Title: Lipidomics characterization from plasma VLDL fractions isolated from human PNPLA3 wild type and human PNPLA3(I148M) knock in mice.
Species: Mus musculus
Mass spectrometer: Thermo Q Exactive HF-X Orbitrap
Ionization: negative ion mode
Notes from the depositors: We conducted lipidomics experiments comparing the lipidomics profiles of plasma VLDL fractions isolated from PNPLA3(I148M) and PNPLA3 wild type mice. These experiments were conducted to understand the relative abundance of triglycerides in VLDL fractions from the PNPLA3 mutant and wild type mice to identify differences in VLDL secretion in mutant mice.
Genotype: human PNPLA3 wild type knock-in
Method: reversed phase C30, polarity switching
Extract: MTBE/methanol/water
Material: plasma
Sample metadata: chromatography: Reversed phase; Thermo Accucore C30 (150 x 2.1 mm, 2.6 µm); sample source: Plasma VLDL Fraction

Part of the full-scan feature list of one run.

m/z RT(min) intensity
446.9067 3.52 5.3e4
548.9484 3.53 5.9e4
224.9714 3.56 1.0e5
236.9301 3.58 1.9e5
728.4368 3.58 1.0e5
312.9214 3.58 5.7e4
480.9610 3.61 6.8e4
350.2708 3.64 2.2e5
658.8201 3.65 6.9e4
446.7684 3.65 5.2e4
249.0142 3.67 7.4e4
248.8274 3.67 6.3e4
438.8078 3.67 5.3e4
351.2739 3.68 7.0e4
339.2007 3.68 5.4e4
522.9105 3.68 5.2e4
247.1054 3.70 6.5e4
242.1766 3.73 6.3e4
262.9897 3.73 5.7e4
248.8308 3.74 6.5e4
224.9677 3.77 1.2e5
356.8882 3.77 8.1e4
301.5252 3.77 6.6e4
359.9028 3.77 5.7e4
576.8827 3.77 5.4e4
248.9401 3.79 2.2e5
247.7948 3.79 5.5e4
249.0511 3.80 1.8e5
245.9891 3.80 6.5e4
586.8388 3.82 7.8e4
446.9065 3.82 7.7e4
506.8727 3.82 6.1e4
230.0416 3.82 5.4e4
348.8590 3.85 1.6e5
250.9808 3.85 1.4e5
285.9092 3.85 1.1e5
248.8270 3.85 7.1e4
239.9029 3.85 7.0e4
214.8791 3.85 6.3e4
572.8225 3.85 5.6e4
680.4154 3.86 1.7e5
227.9066 3.86 8.9e4
230.9560 3.86 7.1e4
249.1176 3.88 7.4e4
490.8588 3.89 8.4e4
426.8865 3.91 1.1e5
794.9515 3.91 7.6e4
681.4194 3.91 7.4e4
492.8562 3.91 7.4e4
554.9392 3.94 6.1e4
249.2193 3.95 6.2e4
244.0556 3.95 5.8e4
472.9112 3.97 5.6e4
248.8952 3.98 1.1e5
316.0963 3.98 6.6e4
590.8980 3.98 5.3e4
588.8356 4.01 6.7e4
204.9566 4.01 5.7e4
237.9309 4.03 5.6e4
239.9029 4.12 5.3e4
312.9214 4.12 5.3e4
229.0375 4.13 6.9e4
556.8714 4.13 5.6e4
236.9296 4.16 1.1e5
247.7951 4.16 7.7e4
548.8832 4.18 5.5e4
235.9332 4.18 5.3e4
250.1602 4.19 7.2e4
470.9129 4.19 6.7e4
460.8920 4.19 5.6e4
248.8287 4.21 6.7e4
208.0726 4.22 6.9e4
600.9203 4.22 6.3e4
380.9312 4.24 9.9e4
576.8827 4.25 7.5e4
245.9891 4.27 6.3e4
338.2707 4.31 1.8e5
638.8129 4.31 7.7e4
212.9790 4.31 6.9e4
242.1766 4.33 6.2e4
561.8783 4.34 6.2e4
348.8577 4.36 8.4e4
548.8831 4.36 5.9e4
224.9699 4.37 1.1e5
540.9237 4.39 7.9e4
486.9523 4.43 7.8e4
272.8988 4.43 5.3e4
248.8268 4.45 7.1e4
236.9296 4.46 1.4e5
248.9373 4.46 1.3e5
239.9029 4.46 5.7e4
224.9673 4.48 1.1e5
506.8725 4.49 7.2e4
284.9430 4.49 7.1e4
235.9192 4.49 6.5e4
490.8591 4.49 6.4e4
362.8758 4.49 6.0e4
208.0726 4.50 6.0e4
249.0515 4.53 1.3e5
230.9560 4.55 7.0e4
326.2704 4.56 1.4e5
568.3624 4.56 8.6e4
356.8881 4.56 5.6e4
571.8936 4.56 5.5e4
229.0081 4.58 8.2e4
508.8933 4.58 7.5e4
243.0604 4.59 5.6e4
331.9730 4.61 7.8e4
204.9566 4.61 5.3e4
248.7303 4.62 1.0e5
249.2140 4.62 6.0e4
508.8693 4.64 6.4e4
239.9029 4.64 6.1e4
242.1765 4.64 5.6e4
390.8218 4.65 7.7e4
339.9045 4.67 2.2e5
554.9392 4.67 5.8e4
249.1162 4.68 6.5e4
534.9315 4.70 8.4e4
556.8712 4.70 6.5e4
247.1056 4.73 7.5e4
250.1602 4.74 7.1e4
694.4312 4.74 6.4e4
226.8008 4.74 6.3e4
460.8922 4.74 5.9e4
230.0416 4.76 5.6e4
574.8186 4.76 5.5e4
248.9495 4.77 2.0e5
376.0682 4.79 5.6e4
212.9790 4.79 5.5e4
394.8913 4.79 5.3e4
245.9890 4.80 6.9e4
456.8981 4.82 7.9e4
494.8529 4.82 7.5e4
247.7949 4.83 6.1e4
224.9684 4.85 1.2e5
204.9565 4.85 5.7e4
561.8775 4.85 5.3e4
534.8669 4.86 6.2e4
249.1172 4.88 7.1e4
356.9142 4.89 6.2e4
658.8198 4.91 9.0e4
638.8134 4.91 8.3e4
357.0907 4.92 5.8e4
573.8917 4.92 5.3e4
348.8573 4.95 6.8e4
438.8082 4.95 6.7e4
587.9065 4.95 5.4e4
616.8702 4.96 9.6e4
586.8381 4.96 8.1e4
584.8410 4.98 8.5e4
590.8979 4.98 7.7e4
230.9560 4.98 6.4e4
644.8045 4.99 6.6e4
262.9898 4.99 6.3e4
623.8650 4.99 6.0e4
242.1766 4.99 5.6e4
356.8884 4.99 5.5e4
224.8950 4.99 5.4e4
540.9236 5.01 8.3e4
394.8912 5.01 5.3e4
548.9483 5.02 7.3e4
621.8670 5.04 5.7e4
247.7949 5.05 7.0e4
636.8779 5.05 5.6e4
224.9708 5.13 1.1e5
480.9607 5.13 6.6e4
236.9296 5.14 1.1e5
446.9066 5.14 6.3e4
357.0907 5.14 6.1e4
226.9656 5.19 7.9e4
380.9312 5.19 7.0e4
658.8197 5.20 7.3e4
349.8737 5.22 1.3e5
522.9101 5.23 7.5e4
244.0554 5.25 6.0e4
227.0281 5.25 5.6e4
243.0606 5.25 5.4e4
632.8827 5.26 7.0e4
508.8688 5.26 6.0e4
248.9496 5.29 1.7e5
506.8725 5.29 7.5e4
616.8699 5.29 6.3e4
248.9446 5.32 2.1e5
610.8429 5.32 8.6e4
316.0961 5.32 6.2e4
245.9890 5.34 5.8e4
331.9731 5.34 5.6e4
573.8917 5.34 5.3e4
621.8678 5.37 7.5e4
222.8976 5.37 6.5e4
235.9193 5.37 6.2e4
371.1191 5.40 7.2e4
285.9092 5.41 6.8e4
394.8912 5.42 5.7e4
250.9807 5.45 8.3e4
571.8934 5.47 5.5e4
573.8909 5.48 5.3e4
658.8201 5.50 8.5e4
506.8724 5.50 6.8e4
